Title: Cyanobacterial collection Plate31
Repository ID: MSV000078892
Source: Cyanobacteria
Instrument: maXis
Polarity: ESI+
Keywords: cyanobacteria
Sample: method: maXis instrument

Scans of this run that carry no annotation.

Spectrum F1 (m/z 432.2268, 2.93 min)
# Ion m/z | relative abundance
57.0034 | 587
91.9904 | 611
133.0682 | 752
154.9760 | 635
155.0850 | 564
195.1042 | 999
205.1170 | 646
253.0782 | 623
267.3310 | 670
309.1618 | 564
313.1464 | 576
382.1061 | 693
430.1869 | 775
430.2124 | 717

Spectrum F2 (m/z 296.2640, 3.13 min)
# Ion m/z | relative abundance
95.0874 | 414
114.0480 | 368
142.0867 | 999
144.0631 | 394
161.0753 | 361
167.0350 | 315
177.1669 | 348
179.1795 | 447
209.1248 | 361
251.0812 | 394
257.2046 | 394
268.2560 | 342
269.1270 | 342
294.1713 | 355

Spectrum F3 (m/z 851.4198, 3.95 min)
# Ion m/z | relative abundance
94.9475 | 82
107.0510 | 88
140.0493 | 103
150.0698 | 97
267.0442 | 103
314.0938 | 86
374.2256 | 86
404.8384 | 88
436.2387 | 103
437.1893 | 999
438.1959 | 314
453.1616 | 101
532.6466 | 114
592.2677 | 103

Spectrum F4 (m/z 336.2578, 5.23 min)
# Ion m/z | relative abundance
125.1027 | 826
151.1201 | 788
153.1256 | 999
168.0316 | 884
203.1469 | 788
226.1714 | 941
232.0607 | 922
249.1954 | 845
257.1914 | 999
282.9337 | 845
290.1973 | 788
299.1894 | 903
318.2344 | 807
318.8524 | 884

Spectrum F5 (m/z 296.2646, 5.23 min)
# Ion m/z | relative abundance
95.0853 | 434
121.1025 | 434
123.1157 | 457
134.1124 | 419
141.1089 | 511
142.0850 | 999
143.1018 | 495
165.8843 | 366
172.1116 | 404
184.0724 | 374
197.1843 | 404
223.1690 | 389
278.2411 | 800
279.2547 | 579

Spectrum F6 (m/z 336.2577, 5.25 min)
# Ion m/z | relative abundance
131.0894 | 999
176.9889 | 838
187.0762 | 757
191.1074 | 677
203.1807 | 693
221.1234 | 677
221.2003 | 677
235.1083 | 645
268.1999 | 677
273.1769 | 757
274.7054 | 693
286.7088 | 741
289.2451 | 870
329.2198 | 725

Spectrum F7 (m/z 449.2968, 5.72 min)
# Ion m/z | relative abundance
121.8737 | 481
127.0356 | 999
130.9984 | 573
142.0750 | 462
158.9602 | 610
169.0910 | 537
171.0600 | 481
177.0902 | 425
183.0746 | 500
199.0545 | 583
218.0887 | 573
322.2695 | 453
333.1788 | 527
402.3076 | 500

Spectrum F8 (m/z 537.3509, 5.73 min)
# Ion m/z | relative abundance
135.1145 | 820
180.0817 | 945
186.0868 | 910
193.0826 | 856
199.0966 | 910
221.0762 | 785
247.1222 | 838
253.1537 | 838
271.0268 | 803
275.1576 | 999
303.1404 | 785
331.1765 | 945
336.2555 | 856
493.0153 | 981

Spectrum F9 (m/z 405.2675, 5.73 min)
# Ion m/z | relative abundance
112.0459 | 472
133.0611 | 472
135.0012 | 527
137.0997 | 453
164.0362 | 462
179.0763 | 518
217.0289 | 472
223.0811 | 527
233.1169 | 444
234.1207 | 425
273.1639 | 601
281.1321 | 536
384.2443 | 472
403.2338 | 999

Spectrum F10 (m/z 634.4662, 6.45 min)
# Ion m/z | relative abundance
155.0669 | 608
168.0543 | 652
186.1025 | 576
221.0814 | 554
226.9555 | 999
229.1585 | 543
247.2088 | 891
263.1388 | 510
337.2845 | 532
349.8671 | 521
367.2198 | 630
375.2059 | 912
415.1940 | 554
632.3123 | 815

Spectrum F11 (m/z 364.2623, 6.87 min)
# Ion m/z | relative abundance
114.0609 | 295
119.0889 | 315
122.0698 | 295
127.0359 | 322
135.0432 | 342
140.0498 | 349
151.0031 | 295
161.0907 | 382
206.0912 | 342
303.2420 | 322
306.1845 | 335
327.2020 | 342
362.2332 | 992
364.2672 | 999

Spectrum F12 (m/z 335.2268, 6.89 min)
# Ion m/z | relative abundance
135.0800 | 63
223.1317 | 150
231.1717 | 72
234.1623 | 60
247.1332 | 111
247.1669 | 84
274.1527 | 64
275.1629 | 999
276.1666 | 101
304.2091 | 67
317.2022 | 89
318.2137 | 82
318.2427 | 59
333.2031 | 82

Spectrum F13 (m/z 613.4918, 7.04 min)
# Ion m/z | relative abundance
155.0649 | 101
205.8905 | 119
253.0587 | 112
292.2146 | 128
296.1093 | 130
306.1939 | 117
311.9530 | 110
317.2086 | 843
318.2393 | 999
319.2452 | 331
335.1921 | 110
371.1903 | 121
462.7555 | 135
554.8145 | 117

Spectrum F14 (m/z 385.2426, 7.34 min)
# Ion m/z | relative abundance
181.0813 | 115
196.1341 | 152
257.1524 | 113
258.1567 | 112
301.2139 | 99
309.1884 | 101
313.1824 | 142
327.1942 | 172
339.1922 | 999
340.1967 | 129
341.2039 | 184
367.2227 | 190
368.2251 | 135
385.2371 | 423

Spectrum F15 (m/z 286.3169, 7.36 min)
# Ion m/z | relative abundance
109.1035 | 959
127.0558 | 919
143.0826 | 859
147.1197 | 919
154.0307 | 919
165.0880 | 999
199.1387 | 819
223.2089 | 899
247.0979 | 899
259.7927 | 999
265.1515 | 799
269.2179 | 819
270.0905 | 819
282.1307 | 839

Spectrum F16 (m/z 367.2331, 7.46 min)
# Ion m/z | relative abundance
112.8902 | 704
121.0655 | 770
123.0785 | 737
135.1168 | 803
161.1355 | 737
176.9863 | 721
181.1221 | 786
213.1091 | 934
255.2161 | 901
257.2263 | 803
282.3179 | 721
285.0700 | 754
299.7609 | 999
309.2067 | 754

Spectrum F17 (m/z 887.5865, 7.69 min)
# Ion m/z | relative abundance
239.0218 | 104
515.2343 | 86
531.2418 | 249
532.2347 | 140
548.2373 | 88
549.2518 | 196
550.2509 | 126
559.2361 | 275
591.2596 | 999
592.2678 | 392
593.2604 | 109
608.2598 | 275
609.2687 | 320
610.2769 | 206

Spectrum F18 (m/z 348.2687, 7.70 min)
# Ion m/z | relative abundance
68.9311 | 983
126.0350 | 562
137.0975 | 703
145.1039 | 624
174.0939 | 640
183.1152 | 749
186.1386 | 640
221.1534 | 687
224.1617 | 578
280.1389 | 703
331.1117 | 999
344.7428 | 609
346.2552 | 515
346.3336 | 812

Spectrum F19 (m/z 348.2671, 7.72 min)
# Ion m/z | relative abundance
82.8872 | 949
91.9158 | 782
98.9747 | 749
126.9639 | 816
135.0983 | 766
145.0966 | 849
171.1209 | 766
179.1616 | 882
195.1262 | 766
213.1616 | 782
259.0715 | 799
278.0075 | 782
309.2698 | 816
315.8742 | 999

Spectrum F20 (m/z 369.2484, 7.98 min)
# Ion m/z | relative abundance
119.0837 | 431
155.0272 | 396
158.0076 | 370
161.1022 | 379
170.7924 | 439
257.1553 | 439
259.2051 | 387
263.1322 | 370
285.0255 | 396
287.2710 | 396
291.1599 | 457
327.2294 | 999
328.2348 | 413
344.8891 | 387

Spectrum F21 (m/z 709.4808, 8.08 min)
# Ion m/z | relative abundance
201.9573 | 48
214.1857 | 62
226.9453 | 49
261.1472 | 56
341.2044 | 69
343.2208 | 128
345.2415 | 999
346.2454 | 279
347.2414 | 134
369.2395 | 95
371.1945 | 48
387.2133 | 335
388.2155 | 111
627.5252 | 45

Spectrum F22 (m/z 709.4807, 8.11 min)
# Ion m/z | relative abundance
105.0751 | 47
202.0560 | 43
221.1056 | 57
261.1490 | 51
315.2977 | 41
325.2129 | 43
343.2261 | 45
345.2407 | 999
346.2411 | 194
369.2436 | 51
371.1542 | 39
385.2361 | 87
387.2144 | 260
388.2119 | 48

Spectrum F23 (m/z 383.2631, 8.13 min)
# Ion m/z | relative abundance
114.9550 | 622
129.9164 | 634
133.0657 | 670
133.1116 | 695
141.0735 | 622
142.1225 | 597
205.1243 | 768
250.9421 | 585
259.1296 | 999
272.1519 | 622
296.1985 | 597
325.2008 | 951
360.7812 | 682
369.2413 | 658

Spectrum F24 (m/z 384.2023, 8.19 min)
# Ion m/z | relative abundance
90.0743 | 201
104.0942 | 222
117.0708 | 209
139.1088 | 213
177.1321 | 209
193.1020 | 230
219.1023 | 372
219.1776 | 230
272.0688 | 999
273.1542 | 226
277.1984 | 226
300.0403 | 205
327.2395 | 364
356.8981 | 201

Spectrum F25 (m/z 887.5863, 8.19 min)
# Ion m/z | relative abundance
515.2429 | 110
531.2402 | 337
532.2380 | 116
548.2455 | 112
549.2537 | 206
550.2645 | 161
559.2407 | 425
560.2357 | 168
591.2622 | 999
592.2622 | 454
593.2681 | 131
608.2592 | 151
609.2690 | 537
610.2811 | 226

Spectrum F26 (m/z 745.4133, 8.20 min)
# Ion m/z | relative abundance
186.1221 | 37
191.1489 | 35
272.0679 | 125
383.2509 | 68
384.1924 | 999
385.1987 | 219
386.2014 | 61
387.2211 | 66
387.2483 | 83
407.2167 | 42
497.8129 | 35
561.3594 | 35
575.4957 | 54
743.4876 | 49

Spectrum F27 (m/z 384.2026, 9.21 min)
# Ion m/z | relative abundance
170.0269 | 255
170.9937 | 242
199.1617 | 206
239.1698 | 260
258.9471 | 242
261.1955 | 237
265.1392 | 318
272.0676 | 999
272.2279 | 264
277.2222 | 206
294.9467 | 237
322.9459 | 206
327.2381 | 381
382.3748 | 215

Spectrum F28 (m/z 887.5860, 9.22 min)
# Ion m/z | relative abundance
515.2438 | 59
531.2405 | 282
532.2449 | 141
548.2422 | 69
549.2522 | 198
550.2563 | 68
559.2350 | 215
560.2385 | 110
591.2615 | 999
592.2648 | 452
593.2695 | 82
608.2635 | 228
609.2720 | 598
610.2750 | 213

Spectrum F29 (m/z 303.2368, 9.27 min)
# Ion m/z | relative abundance
121.1002 | 480
133.0559 | 558
135.1185 | 411
142.9940 | 421
147.0274 | 402
163.1140 | 431
171.1149 | 431
175.1503 | 519
192.9380 | 500
241.1904 | 411
249.1785 | 656
259.1994 | 999
294.0909 | 470
301.1342 | 549

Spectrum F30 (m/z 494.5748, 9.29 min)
# Ion m/z | relative abundance
121.0597 | 666
171.0788 | 721
221.1141 | 666
235.1371 | 763
242.2852 | 638
249.1550 | 999
261.1540 | 749
271.9049 | 624
327.2325 | 638
394.4732 | 638
430.3262 | 749
477.3252 | 652
487.2290 | 652
491.3526 | 652

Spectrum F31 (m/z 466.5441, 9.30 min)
# Ion m/z | relative abundance
147.1073 | 963
191.1153 | 642
217.0636 | 999
229.0442 | 892
232.1419 | 874
235.1170 | 928
242.2818 | 785
338.1682 | 945
423.2994 | 624
426.2527 | 874
452.2739 | 660
463.3369 | 749
464.4514 | 624

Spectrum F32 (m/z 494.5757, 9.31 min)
# Ion m/z | relative abundance
153.1274 | 558
181.0813 | 593
226.9513 | 999
244.0468 | 546
249.1523 | 744
265.1505 | 685
270.3208 | 685
277.1807 | 558
289.0716 | 558
300.0873 | 546
320.2238 | 558
353.2402 | 604
379.0794 | 604
492.1389 | 604

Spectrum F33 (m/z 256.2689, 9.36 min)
# Ion m/z | relative abundance
111.0831 | 682
125.9477 | 745
159.1207 | 999
178.9909 | 666
182.1977 | 745
188.9838 | 555
192.8668 | 936
207.1717 | 650
211.1268 | 492
213.1526 | 635

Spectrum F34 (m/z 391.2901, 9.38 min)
# Ion m/z | relative abundance
54.9499 | 179
134.0892 | 212
137.0624 | 179
146.0956 | 183
149.0250 | 999
179.1189 | 183
185.0998 | 183
187.0164 | 200
268.2163 | 183
289.0253 | 229
322.9666 | 187
331.2620 | 258
337.1831 | 196
388.2808 | 204

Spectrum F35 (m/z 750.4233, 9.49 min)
# Ion m/z | relative abundance
157.1069 | 133
179.1144 | 116
231.1531 | 127
317.2035 | 125
353.1572 | 135
375.1097 | 116
576.5094 | 131
600.6602 | 133
709.3824 | 999
710.3851 | 838
711.3865 | 406
712.3844 | 290
729.2495 | 144
747.4802 | 118

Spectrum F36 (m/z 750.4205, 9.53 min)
# Ion m/z | relative abundance
157.1008 | 174
189.0604 | 99
323.1451 | 97
395.7674 | 94
504.3433 | 116
510.3368 | 96
575.4760 | 106
576.4999 | 124
684.1566 | 102
695.3530 | 131
709.3797 | 999
710.3910 | 597
711.3831 | 552
713.3961 | 151

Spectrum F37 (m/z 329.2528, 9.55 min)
# Ion m/z | relative abundance
109.1013 | 574
121.1065 | 782
129.0466 | 485
145.1007 | 683
161.1367 | 475
182.1117 | 544
197.8459 | 564
218.2031 | 574
222.0981 | 475
257.1847 | 514
292.2211 | 455
311.2888 | 495
326.7471 | 475
327.2303 | 999

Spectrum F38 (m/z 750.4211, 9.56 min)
# Ion m/z | relative abundance
86.0828 | 119
135.9392 | 116
221.1470 | 108
469.3244 | 108
549.3569 | 117
575.5070 | 172
576.5146 | 158
627.4044 | 117
709.3813 | 999
710.3821 | 624
711.3805 | 670
712.3887 | 224
724.5005 | 117
747.5172 | 112

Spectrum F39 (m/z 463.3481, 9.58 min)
# Ion m/z | relative abundance
78.9772 | 58
131.0851 | 41
176.1246 | 45
245.8328 | 40
247.1684 | 73
275.1630 | 999
276.1631 | 117
289.1816 | 58
329.2433 | 46
346.2483 | 83
351.2698 | 49
363.2533 | 61
364.2593 | 58
463.3416 | 153

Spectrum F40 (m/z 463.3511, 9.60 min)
# Ion m/z | relative abundance
58.0812 | 102
109.0641 | 147
122.0936 | 104
137.0602 | 106
149.1376 | 104
234.1635 | 126
235.1513 | 104
247.1597 | 110
275.1604 | 999
276.1674 | 151
340.8257 | 110
346.2497 | 163
346.3148 | 106
347.2562 | 104

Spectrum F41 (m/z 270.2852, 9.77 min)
# Ion m/z | relative abundance
83.0558 | 410
84.8813 | 348
109.1035 | 375
127.1478 | 437
132.9807 | 357
158.9652 | 321
165.1594 | 473
171.0037 | 419
182.1924 | 330
205.2000 | 482
237.2249 | 392
252.2703 | 999
259.8600 | 410
268.1837 | 500

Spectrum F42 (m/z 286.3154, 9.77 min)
# Ion m/z | relative abundance
118.0980 | 469
121.1016 | 333
135.1122 | 378
153.1355 | 341
159.8572 | 333
172.1168 | 416
176.0794 | 341
213.0743 | 348
216.1297 | 356
216.9263 | 446
243.2058 | 318
247.2418 | 333
284.2935 | 999
284.3312 | 393

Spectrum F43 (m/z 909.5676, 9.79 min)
# Ion m/z | relative abundance
145.1131 | 178
511.2464 | 501
537.2249 | 890
538.2290 | 346
555.2309 | 729
556.2391 | 246
557.2452 | 246
581.2146 | 999
582.2194 | 369
587.2583 | 745
613.2407 | 531
614.2376 | 181
631.2525 | 920
632.2477 | 529

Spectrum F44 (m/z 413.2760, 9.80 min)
# Ion m/z | relative abundance
94.0651 | 403
192.9550 | 443
204.0978 | 419
215.2408 | 306
301.1506 | 620
301.2128 | 314
338.3529 | 330
341.2291 | 427
379.3320 | 354
410.3141 | 411
410.4745 | 999
411.2539 | 596
411.2903 | 524
411.4729 | 500

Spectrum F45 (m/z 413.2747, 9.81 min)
# Ion m/z | relative abundance
167.9330 | 388
178.1580 | 465
208.0602 | 371
249.2196 | 422
304.8328 | 448
344.2537 | 379
371.1587 | 517
373.1588 | 379
381.2255 | 388
382.4232 | 517
387.0531 | 388
395.3575 | 405
410.4758 | 999
411.4655 | 551

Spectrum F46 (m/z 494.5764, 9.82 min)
# Ion m/z | relative abundance
134.8412 | 602
149.0568 | 666
158.9656 | 718
163.9158 | 577
203.1004 | 704
242.2922 | 602
270.3171 | 999
277.8074 | 897
359.1487 | 615
362.9303 | 640
363.2603 | 756
373.7934 | 564
395.2836 | 577
414.2657 | 692

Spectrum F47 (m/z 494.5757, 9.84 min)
# Ion m/z | relative abundance
158.9622 | 500
193.0737 | 523
197.0541 | 488
209.1065 | 523
233.1138 | 662
242.2904 | 592
284.2332 | 697
288.9143 | 999
351.2459 | 546
412.6512 | 534
415.2752 | 592
429.2656 | 500
451.2996 | 546
454.0701 | 488

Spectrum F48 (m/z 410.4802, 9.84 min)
# Ion m/z | relative abundance
109.0949 | 749
170.1922 | 865
201.1626 | 699
214.2636 | 749
225.1124 | 699
263.2002 | 716
269.0147 | 899
286.2264 | 999
307.1759 | 749
310.2181 | 782
329.2371 | 666
364.0650 | 683
371.1648 | 749
373.2958 | 666

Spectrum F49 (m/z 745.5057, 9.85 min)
# Ion m/z | relative abundance
179.1184 | 132
185.1247 | 127
195.0063 | 136
215.1490 | 192
321.2405 | 132
393.2486 | 157
523.6214 | 132
547.3425 | 138
575.5219 | 182
576.5168 | 132
696.2594 | 150
709.3791 | 999
728.9943 | 142
729.4949 | 207

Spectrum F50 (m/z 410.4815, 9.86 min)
# Ion m/z | relative abundance
118.1238 | 922
120.0939 | 826
133.0632 | 692
155.0126 | 787
186.2196 | 730
272.2302 | 787
299.0408 | 806
301.2199 | 730
302.2363 | 826
331.2521 | 999
334.3127 | 692
345.2447 | 787
385.1728 | 711
393.3163 | 960

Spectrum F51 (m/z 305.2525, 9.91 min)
# Ion m/z | relative abundance
65.8997 | 580
72.9026 | 642
123.0849 | 469
159.1155 | 629
161.0923 | 493
185.1347 | 604
187.1114 | 752
188.0436 | 469
200.0296 | 543
200.0634 | 629
246.7878 | 555
261.2343 | 703
294.7951 | 642
303.2334 | 999

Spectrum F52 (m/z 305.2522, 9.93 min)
# Ion m/z | relative abundance
97.0634 | 606
120.1421 | 787
153.0960 | 636
181.1651 | 606
204.1665 | 757
217.1991 | 999
235.1268 | 621
240.0443 | 530
244.2064 | 575
256.9106 | 726
280.3419 | 681
289.1473 | 530
303.1405 | 560
303.1919 | 590

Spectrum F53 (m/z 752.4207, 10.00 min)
# Ion m/z | relative abundance
175.1302 | 47
181.0793 | 47
226.9537 | 52
397.2063 | 49
653.3226 | 51
655.3230 | 58
693.3499 | 78
695.3463 | 56
709.3776 | 999
710.3816 | 558
711.3762 | 491
712.3815 | 311
713.3821 | 62
717.9910 | 52

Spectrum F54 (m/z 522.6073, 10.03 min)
# Ion m/z | relative abundance
62.9022 | 452
106.0364 | 412
138.0313 | 397
184.1159 | 500
203.1013 | 698
233.1140 | 832
273.1407 | 999
313.1827 | 405
316.2249 | 436
342.2164 | 547
343.2281 | 579
438.8915 | 412
444.1187 | 412
520.5850 | 412

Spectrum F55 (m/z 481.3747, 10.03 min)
# Ion m/z | relative abundance
123.0854 | 110
141.9614 | 108
199.1391 | 110
209.1132 | 92
233.1325 | 100
305.2479 | 92
380.2721 | 144
413.2695 | 999
414.2653 | 425
414.3130 | 94
415.2767 | 134
453.4236 | 112
479.3402 | 120
481.3696 | 130

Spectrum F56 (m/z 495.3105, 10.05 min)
# Ion m/z | relative abundance
109.1058 | 645
149.0916 | 620
171.0040 | 670
242.2825 | 999
261.1423 | 632
263.2948 | 620
277.8089 | 657
299.7099 | 620
306.0901 | 620
342.2423 | 632
413.4258 | 645
414.3247 | 670
415.2813 | 695
433.7865 | 822

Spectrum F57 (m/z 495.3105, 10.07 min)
# Ion m/z | relative abundance
163.1508 | 674
181.1227 | 590
226.9490 | 999
268.3019 | 650
271.3193 | 662
291.8278 | 674
299.1351 | 650
305.1962 | 578
368.7951 | 638
382.6593 | 626
414.2588 | 698
467.2074 | 626
484.0432 | 662
492.5544 | 710

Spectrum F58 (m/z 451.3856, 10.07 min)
# Ion m/z | relative abundance
125.9884 | 106
147.1202 | 125
202.8752 | 101
234.2189 | 110
248.1165 | 148
296.3500 | 153
301.1409 | 110
382.2039 | 101
413.2675 | 999
414.2640 | 261
436.4190 | 125
438.0128 | 103
444.8033 | 113
449.3254 | 167

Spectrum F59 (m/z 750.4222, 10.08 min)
# Ion m/z | relative abundance
186.1205 | 49
277.8491 | 45
302.1961 | 57
362.9327 | 52
413.2675 | 48
417.2686 | 51
693.3475 | 65
695.3513 | 70
709.3839 | 999
709.5266 | 47
710.3877 | 560
711.3846 | 825
712.3820 | 225
713.3931 | 101

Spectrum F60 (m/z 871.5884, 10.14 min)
# Ion m/z | relative abundance
316.2104 | 94
372.6951 | 99
433.1145 | 97
447.3156 | 109
503.9820 | 94
511.7006 | 123
533.2569 | 422
534.2560 | 112
591.2683 | 132
592.2724 | 372
593.2747 | 999
594.2812 | 442
595.2819 | 132
869.5427 | 109
